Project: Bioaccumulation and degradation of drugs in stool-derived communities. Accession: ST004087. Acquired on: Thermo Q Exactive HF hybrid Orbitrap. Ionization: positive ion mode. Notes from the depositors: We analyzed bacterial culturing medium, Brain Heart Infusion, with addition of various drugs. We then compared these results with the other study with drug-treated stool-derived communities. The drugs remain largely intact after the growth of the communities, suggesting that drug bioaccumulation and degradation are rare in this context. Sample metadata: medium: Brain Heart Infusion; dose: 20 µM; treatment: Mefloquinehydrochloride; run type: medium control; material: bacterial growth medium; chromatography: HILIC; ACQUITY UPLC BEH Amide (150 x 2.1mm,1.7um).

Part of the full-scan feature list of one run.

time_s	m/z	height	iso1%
160	362.192	1.7e6	-
160	350.138	1.5e6	-
160	391.230	1.5e6	-
160	852.497	8.3e5	-
160	254.186	8.0e5	-
160	263.146	8.0e5	-
160	812.450	6.8e5	-
160	227.101	6.5e5	-
160	315.155	6.4e5	-
160	350.174	6.3e5	-
160	114.066	6.3e5	-
160	773.431	5.0e5	-
160	318.130	4.1e5	-
160	129.055	4.1e5	-
160	111.044	3.6e5	-
160	264.101	1.9e6	-
160	458.261	1.7e6	-
160	128.071	1.4e6	-
160	374.138	1.3e6	-
160	531.278	9.6e5	-
160	164.092	9.0e5	-
160	342.214	8.7e5	-
160	259.129	8.4e5	-
160	215.103	7.3e5	-
160	131.082	7.2e5	-
160	254.111	5.9e5	-
160	423.235	5.8e5	-
160	255.145	5.1e5	-
160	69.812	5.0e5	-
160	458.309	4.6e5	-
160	110.060	3.8e5	-
160	444.318	3.2e5	-
161	198.087	4.3e6	-
161	527.246	3.8e6	-
161	281.113	3.3e6	9
161	373.281	3.2e6	-
161	279.101	3.2e6	-
161	619.328	2.4e6	32
161	562.254	2.1e6	32
161	401.203	1.9e6	-
161	465.282	1.9e6	-
161	262.129	1.6e6	-
161	366.164	1.5e6	-
161	310.167	1.2e6	-
161	266.186	1.2e6	-
161	195.113	1.1e6	-
161	201.123	9.5e5	-
161	488.272	9.4e5	-
161	388.208	7.7e5	-
161	412.183	7.6e5	-
161	464.215	6.6e5	-
161	275.124	6.0e5	-
161	308.127	6.0e5	-
161	407.266	5.7e5	-
161	274.151	5.7e5	-
161	86.044	5.3e5	-
161	615.336	5.2e5	-
161	498.340	5.2e5	-
161	433.229	5.0e5	-
161	687.355	5.0e5	-
161	511.288	4.6e5	-
161	173.129	4.2e5	-
161	86.046	3.9e5	-
161	421.229	3.5e5	-
161	306.166	4.8e6	14
161	244.129	4.7e6	9
161	157.061	2.0e6	-
161	277.140	1.7e6	-
161	546.277	1.5e6	-
161	133.061	1.2e6	-
161	230.114	1.1e6	-
161	390.187	9.8e5	-
161	340.150	9.2e5	-
161	325.149	7.5e5	-
161	314.171	6.7e5	-
161	499.288	6.7e5	-
161	242.114	3.8e5	-
162	280.202	1.9e6	-
162	233.150	1.6e6	-
162	268.127	1.5e6	-
162	276.138	1.1e6	-
162	388.135	1.0e6	-
162	589.319	6.8e5	-
162	491.283	5.4e5	-
162	245.097	5.1e5	-
162	61.536	4.9e5	-
162	210.043	4.0e5	-
162	524.247	3.8e5	-
162	61.537	3.8e5	-
162	265.085	3.5e5	-
162	437.203	4.7e6	19
162	290.171	4.0e6	-
162	497.272	3.9e6	27
162	528.231	2.6e6	25
162	423.198	2.1e6	-
162	271.129	1.6e6	-
162	110.071	1.1e6	-
162	415.219	9.2e5	-
162	527.282	8.6e5	-
162	382.245	7.3e5	-
162	472.240	6.9e5	-
162	462.256	6.4e5	-
162	485.272	5.3e5	-
162	432.245	5.1e5	-
162	425.251	5.1e5	-
162	367.198	5.0e5	-
162	273.145	4.9e5	-
162	541.346	4.8e5	-
162	857.426	4.4e5	-
162	459.245	4.4e5	-
162	459.186	4.0e5	-
162	214.119	2.3e6	-
162	83.061	2.2e6	-
162	374.203	1.4e6	-
162	363.151	1.0e6	-
162	244.166	8.7e5	-
162	565.262	8.5e5	-
162	530.295	8.2e5	-
162	67.289	8.0e5	-
162	337.200	7.3e5	-
162	418.230	6.8e5	-
162	460.240	5.7e5	-
162	492.266	5.4e5	-
162	67.291	5.3e5	-
162	385.208	5.2e5	-
162	503.282	4.7e5	-
162	586.320	3.6e5	-
163	315.166	4.0e6	11
163	755.394	3.6e6	38
163	84.045	1.6e6	-
163	278.117	1.5e6	-
163	373.256	1.2e6	-
163	635.283	1.0e6	45
163	646.340	1.0e6	-
163	121.063	9.3e5	-
163	328.198	9.1e5	-
163	377.203	9.0e5	-
163	506.234	7.7e5	-
163	419.243	7.2e5	36
163	419.214	7.2e5	-
163	508.239	6.9e5	-
163	212.103	6.9e5	-
163	391.219	6.9e5	-
163	671.351	6.8e5	65
163	360.188	6.2e5	-
163	529.298	6.0e5	-
163	206.102	5.9e5	-
163	125.071	5.9e5	-
163	251.114	5.8e5	-
163	572.308	5.8e5	-
163	404.214	5.4e5	-
163	199.108	5.3e5	-
163	892.445	5.2e5	106
163	451.266	5.2e5	-
163	148.060	5.0e5	-
163	474.256	4.9e5	-
163	443.225	4.7e5	-
163	61.782	4.2e5	-
163	330.166	4.1e5	-
163	577.335	4.1e5	-
163	393.178	3.9e5	-
163	337.150	3.6e5	-
163	466.228	3.3e6	21
163	184.072	2.9e6	-
163	343.198	2.3e6	-
163	456.318	2.1e6	27
163	311.124	1.7e6	-
163	333.177	1.4e6	-
163	337.161	1.2e6	-
163	158.118	8.9e5	-
163	665.314	8.2e5	-
163	879.457	7.8e5	55
163	545.236	7.6e5	-
163	513.340	7.4e5	-
163	296.124	6.8e5	-
163	563.303	4.7e5	-
163	143.082	4.6e5	-
163	478.251	4.6e5	-
163	606.298	4.4e5	-
163	98.060	3.8e5	-
163	448.240	3.5e5	-
163	399.224	3.5e5	-
163	278.124	3.3e5	-
163	461.224	3.3e5	-
163	304.150	3.9e6	12
163	348.177	3.3e6	17
163	381.187	1.2e6	-
163	288.156	1.0e6	-
163	421.256	8.3e5	-
163	297.108	6.9e5	-
163	260.124	6.7e5	-
163	409.220	6.4e5	-
163	413.203	5.6e5	-
163	259.141	5.6e5	-
163	188.092	5.4e5	-
163	384.177	4.1e5	-
163	382.161	3.8e5	-
163	371.193	3.4e5	-
164	813.436	3.7e6	46
164	244.647	2.3e6	35
164	571.309	2.0e6	-
164	431.214	1.9e6	-
164	134.081	1.7e6	-
164	662.326	1.6e6	36
164	95.061	1.4e6	-
164	422.213	1.3e6	20
164	359.193	9.8e5	-
164	152.057	6.7e5	-
164	835.417	6.4e5	-
164	272.124	5.4e5	-
164	609.229	4.4e5	-
164	430.230	3.7e6	20
164	390.187	3.1e6	17
164	488.288	1.5e6	39
164	450.256	1.4e6	-
164	559.328	1.2e6	26
164	458.225	1.1e6	-
164	284.197	9.7e5	-
164	868.404	9.7e5	-
164	516.267	7.8e5	-
164	282.181	7.4e5	-
164	387.151	5.8e5	-
164	234.124	5.5e5	-
164	269.125	5.2e5	-
164	239.114	4.4e5	-
164	204.098	4.0e5	-
164	617.312	3.6e5	-
164	472.204	3.5e5	-
164	540.318	3.3e5	-
165	357.177	3.4e6	17
165	91.552	2.3e6	-
165	528.266	2.1e6	27
165	110.072	2.0e6	-
165	91.554	1.6e6	-
165	212.176	1.6e6	-
165	251.150	1.5e6	-
165	416.287	1.3e6	28
165	129.102	1.3e6	-
165	316.151	1.2e6	-
165	393.250	8.9e5	-
165	471.256	7.5e5	-
165	291.666	6.8e5	-
165	322.143	6.7e5	-
165	474.329	6.4e5	-
165	338.135	6.4e5	-
165	288.167	5.4e5	-
165	223.155	5.3e5	-
165	227.139	5.3e5	-
165	567.275	4.0e5	-
165	91.803	4.0e5	-
165	280.167	4.0e5	-
165	406.182	3.6e5	-
165	374.183	3.2e5	-
165	310.140	2.9e6	14
165	157.097	1.7e6	-
165	595.321	1.4e6	38
165	478.230	1.2e6	-
165	275.135	1.1e6	-
165	543.277	1.0e6	-
165	64.702	8.1e5	-
165	284.122	7.6e5	-
165	386.204	7.1e5	-
165	295.250	7.0e5	-
165	253.129	6.0e5	-
165	235.119	5.3e5	-
165	496.762	5.0e5	-
165	242.125	4.8e5	-
165	363.187	4.5e5	-
165	377.222	4.1e5	-
165	64.703	3.9e5	-
165	240.171	3.6e5	-
165	476.262	3.4e5	-
165	573.315	2.4e6	36
165	231.111	1.7e6	-
165	263.114	1.2e6	-
165	459.220	1.1e6	-
165	361.208	1.1e6	-
165	218.114	9.3e5	-
165	375.239	8.5e5	-
165	370.209	7.6e5	-
165	562.273	6.7e5	-
165	515.283	6.7e5	-
165	193.132	6.6e5	-
165	279.145	6.2e5	-
165	265.130	6.0e5	-
165	557.293	5.4e5	-
165	326.135	4.5e5	-
165	248.113	4.5e5	-
165	661.286	4.3e5	-
165	674.299	4.3e5	-
165	654.862	3.8e5	117
166	142.098	3.9e6	-
166	336.228	3.7e6	17
166	437.251	3.2e6	-
166	360.150	3.0e6	-
166	345.250	2.7e6	17
166	687.333	2.0e6	59
166	179.128	1.2e6	-
166	659.336	1.1e6	-
166	430.302	6.6e5	-
166	761.383	4.5e5	-
166	374.689	4.1e6	70
166	368.230	3.3e6	-
166	357.250	2.0e6	-
166	422.250	1.9e6	-
166	233.150	1.8e6	-
166	304.162	1.7e6	-
166	357.188	1.7e6	-
166	557.366	1.5e6	40
166	287.117	1.3e6	-
166	446.225	1.3e6	-
166	499.259	1.2e6	-
166	124.087	1.1e6	-
166	385.256	1.0e6	-
166	167.052	8.9e5	-
166	718.362	7.2e5	-
166	410.159	6.3e5	-
166	274.176	5.9e5	-
166	601.320	5.1e5	-
166	638.424	4.3e5	-
166	85.076	4.1e5	-
166	502.323	4.0e5	-
167	149.027	4.8e6	-
167	253.093	3.3e6	-
167	376.172	3.3e6	-
167	364.162	2.7e6	-
167	231.098	2.3e6	-
167	383.204	2.1e6	-
167	502.251	1.9e6	-
167	653.362	1.9e6	-
167	722.318	1.9e6	39
167	188.035	1.5e6	-
167	432.208	1.3e6	-
167	180.087	1.2e6	-
167	170.165	1.1e6	-
167	303.145	9.8e5	-
167	334.144	9.2e5	-
167	454.193	8.3e5	-
167	409.182	7.9e5	-
167	404.755	7.4e5	-
167	502.216	6.8e5	-
167	75.027	5.8e5	-
167	182.985	5.8e5	-
167	376.191	5.2e5	-
167	368.146	4.8e5	-
167	319.715	4.0e5	-
167	230.186	4.5e6	-
167	340.198	3.8e6	-
167	274.092	1.8e6	-
167	345.177	1.7e6	-
167	265.085	1.4e6	-
167	361.198	1.3e6	-
167	487.217	1.3e6	-
167	693.249	1.1e6	-
167	408.198	1.0e6	-
167	430.277	5.4e5	-
167	389.203	3.9e6	-
167	656.380	3.6e6	46
167	184.073	3.4e6	-
167	519.229	3.0e6	-
167	263.106	2.6e6	-
167	259.275	2.1e6	-
167	328.694	1.8e6	35
167	256.953	1.8e6	-
167	198.124	1.7e6	-
167	64.778	1.4e6	-
167	423.260	1.3e6	-
167	333.166	1.1e6	-
167	523.227	1.0e6	-
167	64.779	1.0e6	-
167	623.316	8.5e5	-
167	467.262	8.3e5	-
167	327.166	8.0e5	-
167	296.066	8.0e5	-
167	433.193	7.1e5	-
167	604.295	6.2e5	-
167	98.985	6.1e5	-
167	71.074	5.3e5	-
168	125.000	2.5e6	-
168	545.308	2.5e6	-
168	252.171	2.2e6	-
168	329.182	2.0e6	-
168	551.287	1.6e6	-
168	136.062	1.3e6	-
168	612.301	1.2e6	-
168	573.288	1.2e6	-
168	256.945	9.9e5	-
168	449.224	7.2e5	-
168	424.219	6.7e5	-
168	219.128	3.9e5	-
168	359.265	4.4e6	-
168	477.219	2.2e6	-
168	83.061	1.2e6	-
168	289.151	1.1e6	-
168	438.254	1.1e6	-
168	440.225	9.8e5	-
168	292.150	9.6e5	-
168	303.155	8.7e5	-
168	650.367	8.6e5	73
168	296.160	8.5e5	-
